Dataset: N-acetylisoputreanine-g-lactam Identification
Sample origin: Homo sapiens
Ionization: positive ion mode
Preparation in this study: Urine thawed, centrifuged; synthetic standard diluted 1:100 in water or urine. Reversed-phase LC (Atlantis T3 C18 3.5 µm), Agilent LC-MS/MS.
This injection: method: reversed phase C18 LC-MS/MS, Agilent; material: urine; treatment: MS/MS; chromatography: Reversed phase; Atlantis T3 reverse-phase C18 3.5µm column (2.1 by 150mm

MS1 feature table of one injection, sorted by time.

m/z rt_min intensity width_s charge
230.992 32.78 1.4e3 15 -
149.020 32.78 1.4e3 4 -
228.993 32.81 2.7e3 13 -
61.300 32.81 2.2e3 7 -
217.192 32.81 1.9e3 7 -
160.098 32.82 2.5e3 112 -
163.045 32.82 2.3e3 9 -
162.969 32.82 2.3e3 20 -
183.145 32.84 2.3e3 28 -
61.280 32.84 2.2e3 13 -
217.108 32.84 1.7e3 7 -
101.234 32.85 2.3e3 35 -
100.930 32.85 2.0e3 11 -
151.096 32.85 1.5e3 6 -
112.113 32.86 2.8e3 76 -
181.074 32.89 1.9e3 7 -
105.067 32.89 1.4e3 12 -
120.948 32.91 1.4e3 23 -
125.042 32.93 1.9e3 11 -
100.745 32.93 1.8e3 6 -
178.997 32.93 1.3e3 8 -
129.095 32.95 2.5e3 8 -
228.997 32.95 2.1e3 11 -
199.162 32.95 1.5e3 7 -
101.062 32.96 2.8e3 13 -
186.133 32.96 1.4e3 7 -
162.968 32.97 1.9e3 4 -
255.034 32.98 2.0e3 9 -
220.001 32.98 1.5e3 26 -
105.038 33.02 2.4e3 4 -
123.065 33.02 2.1e3 36 -
146.089 33.02 2.0e3 5 -
90.979 33.02 1.5e3 96 -
213.162 33.02 1.3e3 4 -
239.149 33.03 2.4e3 9 -
125.040 33.03 2.1e3 9 -
199.168 33.03 1.9e3 7 -
117.959 33.04 1.6e3 25 -
222.995 33.05 2.5e3 6 -
86.063 33.06 2.9e3 412 -
173.086 33.06 1.5e3 13 -
136.056 33.07 3.0e3 35 -
158.974 33.07 1.3e3 14 -
87.095 33.08 2.1e3 25 -
255.036 33.08 1.6e3 9 -
146.086 33.09 2.6e3 3 -
61.282 33.09 2.2e3 4 -
163.044 33.10 2.5e3 10 -
181.072 33.10 1.9e3 5 -
105.035 33.13 2.5e3 37 -
373.011 33.13 2.4e3 25 -
153.072 33.13 1.7e3 5 -
138.058 33.13 1.7e3 21 -
87.091 33.14 2.2e3 18 -
101.005 33.15 1.8e3 11 -
142.113 33.15 1.6e3 13 -
202.054 33.15 1.6e3 6 -
173.086 33.15 1.6e3 5 -
91.042 33.15 1.3e3 33 -
239.153 33.16 2.6e3 26 -
123.017 33.16 2.3e3 15 -
141.104 33.16 1.6e3 7 -
171.126 33.16 1.4e3 6 -
146.085 33.17 2.7e3 5 -
240.162 33.17 2.1e3 11 -
100.534 33.18 2.8e3 5 -
158.085 33.18 1.6e3 5 -
183.145 33.19 2.7e3 52 -
101.062 33.19 2.6e3 10 -
350.238 33.19 1.9e3 8 -
168.067 33.19 1.7e3 13 -
217.109 33.19 1.7e3 13 -
213.165 33.19 1.4e3 9 -
311.166 33.19 1.4e3 9 -
273.114 33.20 2.4e3 4 1
61.302 33.20 2.0e3 3 -
125.045 33.20 1.9e3 4 -
284.235 33.22 2.5e3 23 -
228.996 33.22 1.9e3 8 -
206.194 33.22 1.6e3 9 -
268.157 33.23 2.3e3 4 -
248.238 33.23 1.8e3 16 -
151.102 33.23 1.6e3 19 -
217.114 33.23 1.4e3 6 -
61.277 33.25 2.4e3 9 -
125.041 33.26 1.7e3 9 -
120.948 33.26 1.5e3 5 -
417.065 33.26 1.5e3 39 -
255.168 33.27 2.6e3 9 -
129.103 33.27 2.6e3 11 -
163.131 33.27 1.8e3 19 -
206.192 33.27 1.4e3 14 -
354.269 33.28 2.9e3 10 -
163.045 33.28 2.3e3 7 -
207.117 33.28 2.0e3 21 -
195.008 33.28 1.9e3 20 -
101.002 33.28 1.7e3 7 -
315.195 33.28 1.5e3 9 -
227.164 33.28 1.5e3 5 -
150.068 33.29 1.6e3 12 -
272.190 33.29 1.3e3 9 -
212.970 33.30 2.9e3 45 -
123.018 33.30 2.0e3 5 -
130.087 33.30 1.9e3 5 -
131.985 33.30 1.3e3 27 -
266.176 33.30 1.3e3 8 -
61.298 33.31 2.1e3 4 -
244.197 33.31 1.8e3 7 -
61.341 33.31 1.6e3 4 -
129.100 33.33 2.6e3 7 -
145.041 33.33 2.5e3 9 -
244.193 33.33 2.1e3 10 -
98.095 33.33 1.6e3 68 -
113.058 33.33 1.6e3 9 -
255.032 33.33 1.6e3 52 -
168.072 33.35 1.5e3 6 -
230.997 33.35 1.5e3 9 -
142.107 33.35 1.3e3 13 -
226.179 33.36 1.8e3 6 -
153.075 33.36 1.7e3 8 -
202.053 33.37 1.8e3 19 -
163.126 33.37 1.6e3 3 -
162.968 33.38 2.3e3 25 -
163.048 33.38 2.3e3 9 -
213.164 33.38 1.7e3 5 -
228.995 33.39 2.1e3 16 -
168.068 33.39 1.7e3 10 -
118.019 33.40 1.5e3 8 -
449.014 33.41 1.3e3 27 -
181.072 33.43 2.2e3 19 -
282.209 33.43 1.9e3 7 -
100.934 33.43 1.8e3 11 -
220.004 33.43 1.3e3 5 -
327.301 33.44 2.2e3 5 -
152.100 33.46 2.9e3 7 -
101.001 33.46 1.7e3 5 -
61.262 33.47 2.4e3 7 -
163.132 33.47 1.6e3 4 -
179.109 33.48 2.3e3 11 -
87.093 33.48 2.2e3 11 -
118.947 33.49 3.0e3 86 -
123.015 33.49 2.5e3 53 -
101.236 33.49 2.4e3 56 -
213.168 33.49 1.7e3 21 -
239.152 33.50 2.8e3 10 -
84.033 33.50 1.8e3 4 -
129.103 33.51 2.6e3 11 -
102.051 33.51 2.2e3 11 -
145.041 33.53 2.5e3 21 -
113.061 33.53 1.9e3 10 -
217.194 33.53 1.8e3 6 -
100.810 33.53 1.6e3 6 -
218.985 33.54 1.4e3 6 -
220.000 33.55 1.3e3 19 -
160.146 33.56 2.8e3 7 -
100.646 33.56 2.1e3 5 -
138.057 33.57 1.6e3 13 -
168.073 33.57 1.3e3 5 -
284.237 33.58 2.6e3 27 -
239.156 33.58 2.5e3 7 1
130.098 33.58 2.2e3 6 -
125.042 33.58 1.7e3 15 -
150.065 33.58 1.4e3 9 -
178.997 33.58 1.4e3 18 -
373.010 33.59 2.9e3 41 -
123.068 33.59 2.2e3 13 -
195.005 33.59 1.7e3 7 -
113.056 33.59 1.7e3 4 -
163.128 33.59 1.7e3 19 -
417.065 33.59 1.5e3 26 -
142.115 33.59 1.5e3 5 -
158.973 33.59 1.5e3 3 -
163.049 33.60 2.3e3 11 -
136.054 33.61 2.7e3 11 -
173.086 33.61 1.5e3 18 -
158.153 33.61 1.3e3 11 -
390.987 33.62 1.5e3 15 -
90.056 33.64 1.8e3 9 -
207.120 33.64 1.5e3 7 -
151.098 33.64 1.5e3 7 -
160.144 33.65 2.7e3 95 -
228.992 33.65 2.0e3 11 -
133.105 33.66 2.9e3 89 -
284.236 33.66 2.8e3 6 -
87.095 33.66 2.0e3 21 -
61.230 33.67 3.0e3 5 -
318.986 33.68 1.3e3 5 -
129.103 33.70 2.5e3 5 -
123.065 33.71 1.8e3 7 -
100.932 33.71 1.7e3 7 -
165.128 33.71 1.4e3 7 -
150.066 33.71 1.3e3 16 -
239.152 33.72 2.9e3 12 -
186.129 33.72 1.3e3 7 -
163.042 33.74 2.5e3 7 -
61.280 33.74 2.4e3 13 -
105.038 33.74 2.2e3 3 -
102.053 33.74 2.1e3 9 -
217.105 33.74 1.5e3 5 -
284.239 33.75 2.3e3 11 -
217.192 33.75 2.1e3 39 -
143.110 33.75 1.3e3 7 -
153.076 33.76 1.8e3 7 -
168.067 33.78 1.7e3 11 -
117.960 33.78 1.4e3 35 -
213.170 33.80 1.8e3 11 -
113.061 33.80 1.8e3 9 -
173.984 33.80 1.4e3 13 -
228.996 33.81 1.8e3 19 -
98.096 33.82 1.7e3 19 -
222.997 33.84 2.6e3 5 -
130.097 33.85 2.2e3 5 -
163.132 33.85 1.8e3 5 -
142.108 33.85 1.6e3 3 -
181.074 33.86 1.8e3 7 -
168.070 33.86 1.4e3 4 -
163.048 33.87 2.2e3 10 -
207.115 33.87 2.2e3 25 -
123.070 33.89 1.9e3 17 -
126.056 33.89 1.6e3 7 -
111.048 33.89 1.5e3 7 -
119.088 33.89 1.5e3 60 -
153.074 33.90 1.9e3 11 -
101.325 33.90 1.3e3 7 -
183.143 33.91 2.5e3 8 -
390.983 33.91 1.9e3 72 -
101.000 33.91 1.9e3 7 -
284.236 33.92 2.6e3 10 -
168.067 33.92 1.9e3 11 -
87.092 33.93 2.3e3 36 -
173.155 33.95 2.2e3 7 -
181.077 33.95 1.8e3 5 -
87.046 33.96 2.1e3 13 -
145.041 33.97 2.2e3 7 -
160.100 33.97 1.8e3 9 -
118.016 33.97 1.6e3 34 -
241.150 33.97 1.6e3 8 -
158.972 33.97 1.5e3 32 -
130.102 33.98 1.8e3 5 -
318.266 33.98 1.4e3 9 -
160.144 33.99 2.7e3 21 -
183.146 33.99 2.1e3 8 -
181.072 33.99 2.0e3 5 -
88.109 33.99 1.5e3 15 -
230.990 33.99 1.3e3 13 -
163.046 34.00 2.1e3 5 -
129.020 34.00 1.9e3 5 -
125.046 34.00 1.6e3 13 -
121.202 34.00 1.3e3 14 -
101.059 34.01 2.4e3 6 -
202.050 34.01 1.9e3 21 -
163.128 34.01 1.6e3 11 -
113.063 34.01 1.5e3 7 -
223.073 34.02 2.2e3 12 -
129.018 34.02 1.8e3 17 -
142.111 34.02 1.6e3 13 -
417.063 34.03 1.9e3 35 -
61.279 34.05 2.3e3 11 -
136.057 34.06 2.7e3 19 -
327.014 34.06 1.6e3 7 -
146.082 34.07 2.2e3 13 -
329.013 34.07 1.6e3 3 -
186.133 34.08 1.4e3 9 -
163.043 34.09 2.3e3 12 -
217.112 34.09 1.7e3 10 -
202.053 34.09 1.6e3 5 -
61.371 34.10 1.5e3 5 -
224.992 34.10 1.4e3 10 -
183.146 34.11 2.3e3 7 -
98.991 34.11 2.0e3 18 -
89.065 34.11 1.5e3 32 -
160.096 34.12 2.1e3 13 -
61.324 34.12 2.0e3 6 -
98.098 34.12 1.6e3 9 -
129.102 34.13 2.9e3 15 -
146.086 34.15 2.2e3 14 -
100.808 34.15 1.6e3 4 -
105.035 34.17 2.6e3 52 -
101.235 34.17 2.5e3 19 -
61.280 34.17 2.2e3 4 -
138.058 34.17 1.7e3 31 -
111.022 34.17 1.5e3 9 -
228.995 34.18 1.9e3 21 -
145.089 34.18 1.5e3 13 -
113.055 34.18 1.5e3 13 -
265.177 34.18 1.4e3 19 -
151.099 34.19 1.9e3 33 -
76.076 34.19 1.6e3 46 -
207.113 34.21 2.4e3 9 -
130.085 34.21 2.0e3 7 -
153.073 34.21 1.6e3 9 -
98.096 34.21 1.5e3 5 -
390.979 34.21 1.4e3 17 -
120.946 34.21 1.3e3 9 -
239.153 34.22 2.9e3 23 -
223.069 34.22 2.1e3 11 -
117.957 34.22 1.4e3 21 -
133.104 34.23 2.8e3 7 -
159.068 34.23 2.6e3 6 -
100.932 34.23 1.7e3 5 -
98.993 34.23 1.6e3 36 -
183.148 34.24 2.2e3 5 -
202.050 34.24 2.1e3 15 -
142.107 34.24 1.6e3 4 -
173.081 34.26 1.4e3 7 -
197.148 34.27 1.4e3 8 -
271.198 34.28 1.6e3 11 -
195.004 34.29 2.0e3 5 -
261.030 34.29 1.3e3 22 -
217.121 34.31 2.7e3 11 -
133.107 34.31 2.4e3 4 -
102.050 34.31 2.4e3 21 -
213.175 34.31 2.3e3 10 -
207.118 34.32 2.2e3 17 -
120.948 34.33 1.5e3 25 -
151.102 34.33 1.4e3 5 -
228.992 34.34 1.6e3 4 -
138.061 34.34 1.4e3 3 -
98.093 34.36 1.3e3 7 -
163.128 34.37 1.8e3 13 -
61.354 34.37 1.6e3 8 -
207.114 34.38 2.2e3 5 -
178.995 34.38 2.0e3 15 -
163.132 34.38 1.7e3 16 -
126.094 34.38 1.3e3 9 -
146.086 34.39 2.8e3 19 -
150.066 34.39 1.5e3 11 -
100.928 34.40 1.7e3 7 -
224.993 34.40 1.4e3 16 -
101.234 34.41 2.5e3 20 -
119.088 34.42 1.6e3 5 -
100.822 34.43 1.6e3 7 -
113.056 34.43 1.5e3 7 -
162.969 34.44 2.7e3 66 -
118.946 34.44 2.7e3 7 -
129.018 34.44 1.7e3 20 -
183.145 34.46 2.3e3 13 -
202.052 34.46 1.8e3 12 -
138.059 34.47 1.6e3 12 -
61.279 34.48 2.3e3 9 -
145.040 34.49 2.7e3 13 -
217.112 34.49 2.0e3 8 -
227.183 34.49 1.9e3 5 -
249.171 34.49 1.8e3 17 -
118.017 34.49 1.6e3 17 -
179.001 34.50 1.4e3 9 -
225.103 34.51 1.9e3 7 -
98.095 34.51 1.7e3 29 -
126.055 34.51 1.3e3 23 -
390.986 34.51 1.3e3 7 -
123.070 34.52 1.9e3 5 -
209.150 34.53 2.1e3 5 -
163.133 34.53 1.8e3 5 -
390.980 34.53 1.5e3 8 -
213.174 34.54 1.9e3 11 -
143.114 34.54 1.4e3 11 -
186.130 34.55 1.8e3 23 -
220.001 34.57 1.3e3 5 -
102.051 34.59 2.7e3 19 -
433.044 34.59 2.6e3 8 -
111.051 34.60 1.4e3 7 -
61.431 34.60 1.4e3 7 -
224.998 34.60 1.3e3 8 -
265.178 34.61 1.8e3 30 -
140.065 34.61 1.6e3 12 -
163.127 34.61 1.5e3 6 -
153.072 34.62 1.8e3 10 -
227.167 34.62 1.5e3 8 -
220.206 34.64 2.5e3 15 -
145.050 34.64 2.5e3 7 -
394.305 34.64 1.9e3 6 1
166.111 34.64 1.4e3 4 -
159.014 34.64 1.4e3 9 -
249.165 34.67 1.7e3 5 -
195.006 34.68 1.9e3 10 -
151.102 34.68 1.6e3 18 -
296.202 34.68 1.4e3 5 -
100.628 34.69 2.5e3 4 -
181.075 34.69 1.8e3 7 -
217.110 34.70 2.1e3 9 -
228.994 34.70 1.7e3 21 -
140.060 34.70 1.5e3 7 -
111.038 34.71 1.4e3 5 -
163.128 34.73 1.8e3 10 -
223.079 34.73 1.3e3 3 -
123.069 34.75 2.0e3 5 -
129.019 34.77 2.2e3 11 -
61.354 34.77 1.7e3 3 -
129.097 34.78 2.9e3 5 -
142.117 34.78 1.6e3 5 -
145.044 34.79 2.3e3 3 -
145.092 34.80 1.4e3 5 -
98.992 34.80 1.3e3 9 -
213.176 34.81 1.7e3 11 -
149.064 34.82 2.7e3 6 -
118.017 34.82 1.8e3 15 -
149.060 34.83 2.6e3 8 -
167.085 34.83 1.9e3 3 -
150.064 34.83 1.6e3 7 -
220.002 34.83 1.5e3 9 -
315.132 34.84 1.9e3 5 -
265.182 34.85 1.8e3 7 -
119.087 34.85 1.4e3 5 -
227.169 34.86 1.4e3 3 -
294.227 34.88 1.3e3 10 -
173.081 34.89 1.4e3 7 -
101.004 34.90 2.1e3 6 -
209.145 34.90 1.8e3 7 -
100.932 34.91 1.8e3 7 -
154.077 34.91 1.4e3 5 -
160.098 34.92 2.1e3 37 -
